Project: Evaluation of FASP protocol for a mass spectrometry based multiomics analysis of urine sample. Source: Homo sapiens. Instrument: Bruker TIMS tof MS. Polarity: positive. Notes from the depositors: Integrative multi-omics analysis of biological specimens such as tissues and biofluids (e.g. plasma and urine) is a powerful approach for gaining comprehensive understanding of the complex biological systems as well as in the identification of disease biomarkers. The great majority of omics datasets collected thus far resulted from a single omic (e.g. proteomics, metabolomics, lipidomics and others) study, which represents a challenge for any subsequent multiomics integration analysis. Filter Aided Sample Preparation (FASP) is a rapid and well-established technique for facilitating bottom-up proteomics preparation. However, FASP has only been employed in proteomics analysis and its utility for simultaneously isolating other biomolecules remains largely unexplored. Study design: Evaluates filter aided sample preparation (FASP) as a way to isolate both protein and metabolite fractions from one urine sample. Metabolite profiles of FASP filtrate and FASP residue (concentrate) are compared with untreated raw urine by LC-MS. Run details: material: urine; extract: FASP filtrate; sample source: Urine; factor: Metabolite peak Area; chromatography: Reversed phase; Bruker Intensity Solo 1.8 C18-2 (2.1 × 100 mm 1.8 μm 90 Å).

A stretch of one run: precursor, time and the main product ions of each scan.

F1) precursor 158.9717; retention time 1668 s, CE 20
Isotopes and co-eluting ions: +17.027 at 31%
56.942:100.0 70.956:80.7 49.557:9.7 54.346:9.7
67.054:9.7 69.433:9.7 121.557:9.7 157.421:9.7

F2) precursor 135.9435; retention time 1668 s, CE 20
56.963:100.0 45.033:98.2 56.946:16.1 94.063:16.1
104.936:16.1

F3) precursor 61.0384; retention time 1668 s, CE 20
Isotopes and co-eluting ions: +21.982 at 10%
46.049:100.0 49.158:100.0

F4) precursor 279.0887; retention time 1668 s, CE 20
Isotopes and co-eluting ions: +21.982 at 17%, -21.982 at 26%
55.934:100.0 160.991:50.0 158.972:47.2 142.978:46.2
44.057:40.6 56.942:38.7 135.942:37.7 160.962:35.8
70.956:30.2 100.929:30.2

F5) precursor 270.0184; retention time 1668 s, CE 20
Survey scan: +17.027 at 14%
66.031:100.0 59.047:63.8 41.044:56.9 55.933:32.8
115.876:15.5 148.174:15.5 172.996:15.5 189.029:15.5
214.932:15.5

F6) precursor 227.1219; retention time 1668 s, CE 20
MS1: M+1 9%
45.033:100.0 41.777:28.1 56.140:28.1 64.406:28.1
80.223:28.1 81.209:28.1 81.618:28.1 86.271:28.1
98.143:28.1 107.632:28.1

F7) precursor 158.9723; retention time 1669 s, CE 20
56.941:100.0 63.491:16.4 69.926:16.4 145.492:16.4

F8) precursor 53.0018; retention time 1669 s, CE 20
53.000:100.0 40.301:39.1 44.199:39.1

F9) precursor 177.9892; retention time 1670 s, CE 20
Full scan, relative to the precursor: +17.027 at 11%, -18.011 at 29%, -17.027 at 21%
41.037:100.0 45.032:92.6 72.937:70.4 45.976:16.7

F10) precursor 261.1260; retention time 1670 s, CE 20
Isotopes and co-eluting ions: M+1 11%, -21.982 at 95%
69.069:100.0 143.040:76.1 56.942:58.2 128.983:50.7
84.958:43.3 122.949:41.8 72.902:25.4 217.242:13.4
234.795:13.4 239.165:13.4

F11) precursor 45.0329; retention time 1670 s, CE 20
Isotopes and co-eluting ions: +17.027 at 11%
44.295:100.0

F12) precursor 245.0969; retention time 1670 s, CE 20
57.069:100.0 185.036:29.4 186.941:29.4 57.053:19.0
43.932:7.1 50.570:7.1 128.431:7.1 150.996:7.1
176.449:7.1

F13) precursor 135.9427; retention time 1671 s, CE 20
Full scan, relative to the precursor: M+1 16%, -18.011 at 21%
59.778:100.0 61.491:100.0 79.082:100.0 100.330:100.0
127.659:100.0

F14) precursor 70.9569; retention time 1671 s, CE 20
55.934:100.0

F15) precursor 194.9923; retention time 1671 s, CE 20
45.034:100.0 43.039:61.9 139.068:60.3 149.011:25.4
58.954:14.3 127.751:14.3 137.359:14.3 159.256:14.3

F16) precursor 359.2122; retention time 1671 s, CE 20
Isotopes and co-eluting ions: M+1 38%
43.054:100.0 220.084:86.5 301.966:73.1 81.944:17.3
175.101:17.3 184.002:17.3 229.027:17.3 270.860:17.3
272.847:17.3 300.954:17.3

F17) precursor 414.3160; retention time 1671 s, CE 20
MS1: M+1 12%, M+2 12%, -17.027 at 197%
61.038:100.0 121.062:75.6 290.948:69.5 71.084:63.4
221.888:41.5 295.801:40.2 247.197:37.8 309.279:31.7
324.869:23.2 102.007:11.0

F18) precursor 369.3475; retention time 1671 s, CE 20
83.082:100.0 227.123:83.6 260.246:62.7 179.178:61.2
147.113:52.2 352.940:49.2 332.932:43.3 217.188:40.3
45.032:29.9 70.981:14.9

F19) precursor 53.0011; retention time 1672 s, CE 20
53.001:100.0 47.002:25.0

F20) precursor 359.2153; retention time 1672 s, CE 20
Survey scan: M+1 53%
41.038:100.0 168.921:54.7 153.174:17.0 207.959:17.0
249.264:17.0 255.200:17.0 274.326:17.0 291.240:17.0
293.172:17.0

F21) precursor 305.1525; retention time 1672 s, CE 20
209.057:100.0 263.905:58.3 305.152:46.7 209.958:25.0
93.944:15.0 100.036:15.0 139.831:15.0 173.807:15.0
196.007:15.0

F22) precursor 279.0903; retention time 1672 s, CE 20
56.941:100.0 279.092:83.2 158.973:65.3 139.927:52.6
220.014:48.4 130.978:46.3 177.983:41.1 100.931:40.0
165.125:34.7 105.041:28.4

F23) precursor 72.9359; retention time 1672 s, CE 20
72.935:100.0 46.427:21.4 49.654:21.4 54.214:21.4
64.859:21.4

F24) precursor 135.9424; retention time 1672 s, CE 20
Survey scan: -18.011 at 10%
78.995:100.0 42.897:23.7 60.712:23.7 78.320:23.7

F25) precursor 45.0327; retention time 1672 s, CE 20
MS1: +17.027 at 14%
41.818:100.0

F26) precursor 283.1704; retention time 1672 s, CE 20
45.033:100.0 57.070:87.2 41.039:61.5 55.052:48.6
223.889:46.8 107.084:45.9 190.999:42.2 71.082:34.9
73.027:33.0 70.073:28.4

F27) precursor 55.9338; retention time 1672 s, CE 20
55.932:100.0

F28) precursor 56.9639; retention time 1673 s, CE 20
40.687:100.0 50.861:100.0 53.377:100.0

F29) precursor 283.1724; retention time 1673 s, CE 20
45.033:100.0 44.013:38.3 57.070:33.5 58.071:29.9
83.083:27.5 57.058:24.5 195.120:22.2 89.059:21.0
55.053:19.2 125.095:19.2

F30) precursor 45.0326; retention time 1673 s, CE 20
40.508:100.0

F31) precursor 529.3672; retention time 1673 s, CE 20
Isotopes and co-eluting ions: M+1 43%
176.879:100.0 224.869:97.1 334.869:85.7 177.123:42.8
103.077:25.7 107.893:25.7 200.126:25.7 200.771:25.7
215.928:25.7 254.244:25.7

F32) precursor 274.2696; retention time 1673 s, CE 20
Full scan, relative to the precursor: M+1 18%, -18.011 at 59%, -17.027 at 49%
274.271:100.0 107.085:78.5 58.073:72.3 256.265:53.9
53.047:13.8 74.969:13.8 82.007:13.8 109.888:13.8
112.860:13.8 131.931:13.8

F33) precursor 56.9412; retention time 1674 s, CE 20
52.317:100.0

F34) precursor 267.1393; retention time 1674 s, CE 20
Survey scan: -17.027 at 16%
45.032:100.0 169.215:100.0 178.919:100.0 51.939:95.5
190.775:20.5 201.927:20.5 247.956:20.5

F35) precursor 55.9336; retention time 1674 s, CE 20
47.586:100.0 45.905:90.1 46.693:90.1

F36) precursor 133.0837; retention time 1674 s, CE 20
40.112:100.0 51.132:100.0 53.423:100.0 54.978:100.0
82.255:100.0 85.685:100.0 101.662:100.0 104.923:100.0
105.607:100.0 108.351:100.0

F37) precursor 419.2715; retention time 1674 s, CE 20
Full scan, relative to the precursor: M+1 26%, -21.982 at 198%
61.038:100.0 341.158:85.2 419.273:83.3 390.113:61.1
314.000:55.6 88.957:16.7 154.172:16.7 197.820:16.7
201.186:16.7 205.138:16.7

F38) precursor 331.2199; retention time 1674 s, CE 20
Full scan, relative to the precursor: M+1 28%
55.935:100.0 331.221:100.0 272.067:85.2 174.963:81.5
159.032:77.8 203.908:68.5 145.944:62.9 132.902:55.6
55.915:16.7 58.937:16.7

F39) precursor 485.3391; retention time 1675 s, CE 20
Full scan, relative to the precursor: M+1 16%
45.032:100.0 68.996:80.0 90.063:72.7 446.260:65.5
132.090:47.3 200.975:47.3 119.913:16.4 137.875:16.4
211.882:16.4 222.997:16.4

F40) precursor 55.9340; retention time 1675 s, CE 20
55.933:100.0 41.267:11.0

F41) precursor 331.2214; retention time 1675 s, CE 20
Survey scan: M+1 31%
331.220:100.0 57.068:43.6 57.042:29.9 165.901:28.9
150.913:27.5 132.902:23.7 230.896:18.0 98.930:17.5
116.961:17.1 162.974:17.1

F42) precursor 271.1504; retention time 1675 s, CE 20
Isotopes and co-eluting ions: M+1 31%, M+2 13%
69.069:100.0 56.934:67.7 55.933:61.3 105.969:14.5
140.102:14.5 177.159:14.5 207.236:14.5 210.125:14.5
225.034:14.5

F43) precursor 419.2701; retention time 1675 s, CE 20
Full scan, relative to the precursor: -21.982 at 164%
419.268:100.0 95.090:52.8 56.047:48.6 230.926:44.4
289.954:36.1 62.980:30.6 83.058:12.5 90.910:12.5
116.998:12.5 118.144:12.5

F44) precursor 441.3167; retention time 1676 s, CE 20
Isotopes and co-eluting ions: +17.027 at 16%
45.036:100.0 227.129:83.6 272.152:80.6 62.042:68.7
121.062:64.2 315.175:59.7 247.202:58.2 70.072:56.7
291.225:47.8 367.995:40.3

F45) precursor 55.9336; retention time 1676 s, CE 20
55.934:100.0 48.892:19.6

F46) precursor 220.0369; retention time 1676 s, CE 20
148.988:100.0 70.957:81.1 108.956:68.9 114.958:67.2
65.037:56.9 43.016:51.7 87.949:15.5 163.087:15.5

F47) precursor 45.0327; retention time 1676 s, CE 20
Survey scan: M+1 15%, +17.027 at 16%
41.344:100.0

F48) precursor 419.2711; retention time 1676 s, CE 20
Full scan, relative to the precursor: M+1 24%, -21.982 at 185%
419.272:100.0 178.875:36.9 360.218:36.9 79.931:6.9
92.052:6.9 212.927:6.9 234.795:6.9 343.937:6.9
368.018:6.9 405.875:6.9

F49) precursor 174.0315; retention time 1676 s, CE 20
63.005:100.0 46.992:18.8 61.953:18.8 154.934:18.8

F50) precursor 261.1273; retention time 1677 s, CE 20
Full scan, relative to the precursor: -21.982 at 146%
261.126:100.0 162.999:52.9 130.977:36.5 53.895:10.6
55.926:10.6 95.923:10.6 124.865:10.6

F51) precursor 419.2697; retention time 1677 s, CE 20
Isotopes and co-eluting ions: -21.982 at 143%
419.266:100.0 267.258:94.2 83.019:78.9 322.022:50.0
99.917:25.0 54.057:17.3 70.052:17.3 142.148:17.3
233.115:17.3 306.212:17.3

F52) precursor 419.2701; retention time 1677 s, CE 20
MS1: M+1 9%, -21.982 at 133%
419.272:100.0 247.855:73.3 359.221:68.9 118.855:20.0
185.965:20.0 194.238:20.0 198.055:20.0 229.736:20.0
245.970:20.0 324.226:20.0

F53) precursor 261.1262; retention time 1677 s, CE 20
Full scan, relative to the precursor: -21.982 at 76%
118.941:100.0 191.979:82.5 56.964:80.7 83.021:79.0
261.126:70.2 42.989:15.8 64.940:15.8 94.103:15.8
119.099:15.8 130.093:15.8

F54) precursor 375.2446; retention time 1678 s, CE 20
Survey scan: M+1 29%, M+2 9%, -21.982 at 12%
375.248:100.0 164.961:21.0 246.043:20.6 107.962:16.5
131.124:3.7 158.978:3.7 218.146:3.7 239.987:3.7
288.935:3.7 289.718:3.7

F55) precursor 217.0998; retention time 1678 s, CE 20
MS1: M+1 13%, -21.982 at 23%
45.034:100.0 70.959:58.1 176.983:58.1 119.844:14.5
121.904:14.5 131.045:14.5 136.876:14.5 203.202:14.5

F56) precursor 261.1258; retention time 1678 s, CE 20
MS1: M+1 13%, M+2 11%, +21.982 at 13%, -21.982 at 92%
261.127:100.0 119.949:95.5 155.962:68.7 57.934:43.3
164.113:32.8 204.998:13.4

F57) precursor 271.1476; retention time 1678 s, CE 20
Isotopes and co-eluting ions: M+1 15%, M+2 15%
254.265:100.0 89.059:97.3 170.941:75.7 72.944:24.3
166.821:24.3 204.836:24.3 206.861:24.3

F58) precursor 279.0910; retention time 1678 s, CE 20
158.973:100.0 279.087:93.6 173.981:85.0 123.941:54.8
145.017:51.6 201.041:50.5 84.947:45.2 177.968:44.1
55.934:41.9 116.961:41.9

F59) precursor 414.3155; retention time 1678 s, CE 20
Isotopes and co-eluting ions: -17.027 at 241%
45.033:100.0 128.893:83.1 165.090:81.3 147.079:76.3
271.152:72.9 228.126:55.9 356.888:52.5 128.957:33.9
353.264:30.5 43.990:15.3

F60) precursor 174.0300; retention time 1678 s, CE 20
43.418:100.0 72.936:100.0 91.524:100.0 111.369:100.0
150.756:100.0 151.262:100.0 163.963:100.0

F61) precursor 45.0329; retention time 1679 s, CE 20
42.010:100.0 41.354:24.3

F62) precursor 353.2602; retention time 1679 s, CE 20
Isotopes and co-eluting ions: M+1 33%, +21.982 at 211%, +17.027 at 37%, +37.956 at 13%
43.016:100.0 73.028:87.3 165.092:87.3 83.019:79.3
58.082:58.7 61.038:39.7 103.141:14.3 131.978:14.3
191.975:14.3 203.901:14.3

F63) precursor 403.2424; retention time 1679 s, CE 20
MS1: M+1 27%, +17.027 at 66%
403.237:100.0 146.971:60.3 68.985:13.2 78.952:13.2
103.879:13.2 171.824:13.2 281.200:13.2 288.033:13.2
324.062:13.2 335.976:13.2

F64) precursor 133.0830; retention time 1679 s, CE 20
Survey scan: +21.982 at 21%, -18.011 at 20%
64.925:100.0 61.016:47.4 82.010:47.4 82.975:47.4
99.905:47.4 117.053:47.4

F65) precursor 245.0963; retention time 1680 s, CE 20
43.054:100.0 190.966:59.2 112.954:11.8 168.935:11.8
173.128:11.8 204.063:11.8

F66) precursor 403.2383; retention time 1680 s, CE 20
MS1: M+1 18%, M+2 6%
403.242:100.0 81.110:11.2 134.952:11.2 270.839:11.2
272.245:11.2 293.067:11.2 338.785:11.2

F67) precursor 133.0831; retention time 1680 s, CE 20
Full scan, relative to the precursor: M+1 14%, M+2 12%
40.655:100.0 41.875:100.0 45.303:100.0 66.363:100.0
78.604:100.0 92.875:100.0 100.552:100.0 109.713:100.0
116.958:100.0

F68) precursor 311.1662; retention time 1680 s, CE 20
45.033:100.0 60.043:57.1 48.132:35.7 46.121:32.2
59.887:32.2 71.738:32.2 74.454:32.2 81.300:32.2
84.485:32.2 85.514:32.2

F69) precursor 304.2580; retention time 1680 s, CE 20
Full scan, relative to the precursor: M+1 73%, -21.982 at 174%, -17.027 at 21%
291.827:100.0 153.068:66.7 66.918:13.6 79.017:13.6
89.973:13.6 117.104:13.6 148.967:13.6 275.032:13.6
286.214:13.6 300.671:13.6

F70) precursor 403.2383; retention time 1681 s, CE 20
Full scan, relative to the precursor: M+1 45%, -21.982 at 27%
257.825:100.0 136.911:97.7 50.911:20.5 99.857:20.5
189.830:20.5 197.098:20.5 213.818:20.5 229.891:20.5
300.257:20.5 322.705:20.5

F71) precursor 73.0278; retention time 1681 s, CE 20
55.933:100.0 46.828:20.9 56.622:20.9 62.243:20.9
65.142:20.9 71.236:20.9

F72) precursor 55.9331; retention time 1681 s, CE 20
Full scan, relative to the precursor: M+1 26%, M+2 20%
55.933:100.0 51.220:27.3

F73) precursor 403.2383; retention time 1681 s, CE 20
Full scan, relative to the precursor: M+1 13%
403.244:100.0 160.986:58.9 185.016:51.1 282.131:43.3
324.948:43.3 345.230:31.1 78.992:10.0 238.198:10.0
256.085:10.0 312.137:10.0

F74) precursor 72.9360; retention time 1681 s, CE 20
55.934:100.0 42.013:4.9 59.233:4.9 61.184:4.9

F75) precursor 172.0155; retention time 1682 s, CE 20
66.900:100.0 98.096:100.0 102.965:100.0 121.000:100.0

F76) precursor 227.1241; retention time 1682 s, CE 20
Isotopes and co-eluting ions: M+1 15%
45.032:100.0 136.391:10.8 48.287:9.7 81.565:9.7
96.644:9.7 98.311:9.7 123.171:9.7 130.721:9.7
138.644:9.7 141.995:9.7

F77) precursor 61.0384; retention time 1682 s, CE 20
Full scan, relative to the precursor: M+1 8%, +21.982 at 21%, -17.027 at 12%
48.604:100.0

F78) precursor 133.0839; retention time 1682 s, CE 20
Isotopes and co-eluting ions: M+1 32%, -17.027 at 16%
40.130:100.0 44.192:100.0 47.426:100.0 47.862:100.0
48.988:100.0 50.764:100.0 56.405:100.0 66.108:100.0
66.225:100.0 78.031:100.0

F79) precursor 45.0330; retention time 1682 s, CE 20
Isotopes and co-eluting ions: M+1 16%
43.017:100.0 40.621:25.0

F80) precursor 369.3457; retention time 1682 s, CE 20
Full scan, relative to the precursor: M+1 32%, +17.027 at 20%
227.126:100.0 72.087:82.1 71.085:80.6 147.112:79.1
369.350:71.6 248.223:16.4 125.090:13.4 132.072:13.4
219.281:13.4 336.383:13.4

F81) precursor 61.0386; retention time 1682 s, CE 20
45.929:100.0 46.324:100.0 47.976:100.0 52.224:100.0
53.766:100.0

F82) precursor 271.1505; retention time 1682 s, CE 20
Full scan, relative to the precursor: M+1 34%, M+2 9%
43.057:100.0 254.246:100.0 248.847:94.0 146.057:86.0
106.897:72.0 150.931:72.0 84.079:68.0 225.181:50.0
70.086:18.0 81.107:18.0

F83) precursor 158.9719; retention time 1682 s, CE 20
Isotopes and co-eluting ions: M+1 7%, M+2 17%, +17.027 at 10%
56.941:100.0 114.994:46.5 55.934:41.2 70.957:40.4
56.950:19.3 44.920:7.9 84.875:7.9 131.093:7.9
131.975:7.9

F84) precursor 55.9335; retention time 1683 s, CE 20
55.935:100.0 41.406:15.0 52.977:15.0 54.201:15.0

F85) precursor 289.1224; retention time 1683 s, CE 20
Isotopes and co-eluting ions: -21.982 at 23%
158.955:100.0 42.056:18.8 67.095:18.8 89.107:18.8
99.932:18.8 139.961:18.8 141.860:18.8 152.029:18.8
153.054:18.8 164.890:18.8

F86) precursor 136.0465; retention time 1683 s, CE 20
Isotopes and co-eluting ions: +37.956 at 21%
63.873:100.0 65.884:100.0 80.855:100.0 87.161:100.0
104.001:100.0 110.922:100.0 121.465:100.0

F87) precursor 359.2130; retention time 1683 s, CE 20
293.893:100.0 69.932:97.1 50.050:26.5 117.992:26.5
144.066:26.5 160.162:26.5 188.075:26.5 225.789:26.5

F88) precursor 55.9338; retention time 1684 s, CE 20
55.934:100.0 41.500:10.3 51.345:10.3

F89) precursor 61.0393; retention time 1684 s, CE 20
45.134:100.0

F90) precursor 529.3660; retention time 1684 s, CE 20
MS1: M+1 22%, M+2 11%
196.949:100.0 106.112:26.5 159.879:26.5 169.835:26.5
173.911:26.5 201.128:26.5 218.909:26.5 229.222:26.5
238.978:26.5 268.717:26.5

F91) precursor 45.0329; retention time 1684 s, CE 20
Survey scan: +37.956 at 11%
45.052:100.0

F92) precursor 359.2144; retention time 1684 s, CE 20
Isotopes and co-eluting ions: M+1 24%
131.048:100.0 111.117:64.8 91.956:16.7 187.834:16.7
232.784:16.7 243.212:16.7 254.733:16.7 283.069:16.7
286.730:16.7 294.149:16.7

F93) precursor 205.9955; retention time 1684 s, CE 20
55.017:100.0 72.935:82.9 40.966:25.7 46.899:25.7
95.069:25.7 126.048:25.7 191.875:25.7

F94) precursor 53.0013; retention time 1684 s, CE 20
52.165:100.0

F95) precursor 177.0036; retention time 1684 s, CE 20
40.969:100.0 105.113:33.3 120.116:30.0 145.189:30.0

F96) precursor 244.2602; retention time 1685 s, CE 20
41.038:100.0 61.052:77.4 155.985:70.9 244.257:53.2
61.068:14.5 94.885:14.5 132.090:14.5 226.257:14.5
226.844:14.5 232.141:14.5

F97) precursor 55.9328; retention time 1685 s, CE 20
55.933:100.0

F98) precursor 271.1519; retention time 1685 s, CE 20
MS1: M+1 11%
254.237:100.0 83.021:74.5 239.938:46.7 93.067:45.6
211.944:40.0 95.085:38.9 227.945:28.9 141.959:25.6
47.947:10.0 68.098:10.0

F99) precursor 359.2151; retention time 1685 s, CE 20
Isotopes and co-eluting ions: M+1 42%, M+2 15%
299.290:100.0 171.857:93.9 359.212:91.8 252.889:32.6
229.115:20.4 42.921:18.4 154.172:18.4 189.808:18.4
228.841:18.4 290.112:18.4

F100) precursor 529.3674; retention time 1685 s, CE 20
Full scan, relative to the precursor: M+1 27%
291.272:100.0 165.090:88.1 128.061:66.7 85.046:21.4
96.941:21.4 135.874:21.4 136.829:21.4 192.852:21.4
206.825:21.4 256.809:21.4

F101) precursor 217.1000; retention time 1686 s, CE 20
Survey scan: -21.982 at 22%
70.957:100.0 46.036:77.1 56.943:47.0 55.934:44.6
114.982:38.5 67.014:10.8 67.891:10.8 82.986:10.8
128.109:10.8 157.113:10.8

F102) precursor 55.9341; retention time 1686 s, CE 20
55.933:100.0 44.897:23.7

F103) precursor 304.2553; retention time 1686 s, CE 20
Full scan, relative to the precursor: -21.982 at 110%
61.038:100.0 139.075:32.6 55.933:31.6 184.899:28.4
42.996:9.5 123.073:9.5 123.953:9.5 196.091:9.5
243.800:9.5 245.911:9.5

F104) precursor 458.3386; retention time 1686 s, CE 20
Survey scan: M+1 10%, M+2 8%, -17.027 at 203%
85.013:100.0 57.068:72.4 137.050:41.4 123.967:15.5
218.040:15.5 279.142:15.5 293.094:15.5 305.053:15.5
313.335:15.5 336.106:15.5

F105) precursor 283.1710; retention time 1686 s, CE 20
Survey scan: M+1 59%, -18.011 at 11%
45.033:100.0 55.052:26.7 58.073:21.5 45.040:19.1
143.963:16.0 156.997:15.6 105.935:12.5 192.869:3.1
232.125:3.1 254.076:3.1

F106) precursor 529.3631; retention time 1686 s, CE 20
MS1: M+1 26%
449.827:100.0 335.253:90.5 45.032:71.4 327.944:50.0
456.794:35.7 205.773:21.4 255.903:21.4 259.018:21.4
306.807:21.4 340.175:21.4

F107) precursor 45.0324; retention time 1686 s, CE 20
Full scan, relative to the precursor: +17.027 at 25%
40.778:100.0

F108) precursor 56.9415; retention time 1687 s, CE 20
52.656:100.0 53.166:100.0

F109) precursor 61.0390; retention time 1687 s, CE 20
45.729:100.0

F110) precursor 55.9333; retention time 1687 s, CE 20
55.934:100.0 40.559:81.8 51.342:81.8

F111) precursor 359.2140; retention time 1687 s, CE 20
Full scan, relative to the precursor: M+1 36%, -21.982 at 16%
141.051:100.0 227.951:68.3 162.893:46.3 81.870:21.9
202.079:21.9 234.969:21.9 287.753:21.9 298.321:21.9
301.740:21.9 303.309:21.9

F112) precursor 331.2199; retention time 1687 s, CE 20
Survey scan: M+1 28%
331.221:100.0 132.900:37.0 56.964:30.4 178.919:28.3
185.924:27.5 107.048:26.8 130.977:17.4 180.987:15.9
145.963:13.8 217.002:12.3

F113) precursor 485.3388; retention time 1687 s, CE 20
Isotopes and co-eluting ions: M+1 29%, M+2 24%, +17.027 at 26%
71.083:100.0 177.109:54.3 72.089:44.0 133.084:37.1
359.883:31.9 315.176:30.2 325.822:28.4 432.035:26.7
390.893:25.9 40.048:7.8

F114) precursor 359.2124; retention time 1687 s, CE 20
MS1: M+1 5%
180.907:100.0 359.213:97.4 281.914:56.4 182.057:25.6
41.009:23.1 57.926:23.1 77.107:23.1 95.907:23.1
133.064:23.1 138.126:23.1

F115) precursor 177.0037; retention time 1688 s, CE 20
73.953:100.0 43.784:30.0 50.442:30.0 58.284:30.0
74.195:30.0 77.790:30.0 111.581:30.0 114.815:30.0
126.090:30.0 152.587:30.0

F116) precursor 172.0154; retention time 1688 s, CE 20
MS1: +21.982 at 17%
113.959:100.0 123.852:34.5 48.997:31.0 129.101:31.0

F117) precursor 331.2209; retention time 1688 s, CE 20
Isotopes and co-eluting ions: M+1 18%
331.223:100.0 113.973:36.6 191.989:33.5 198.925:32.3
121.102:29.3 244.970:25.0 186.930:24.4 209.963:23.8
216.938:23.8 177.927:21.9

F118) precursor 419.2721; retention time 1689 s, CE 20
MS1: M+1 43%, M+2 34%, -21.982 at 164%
419.268:100.0 224.835:29.5 214.839:21.3 312.290:21.3
342.266:20.5 63.971:7.4 99.885:7.4 116.135:7.4
196.135:7.4 218.909:7.4
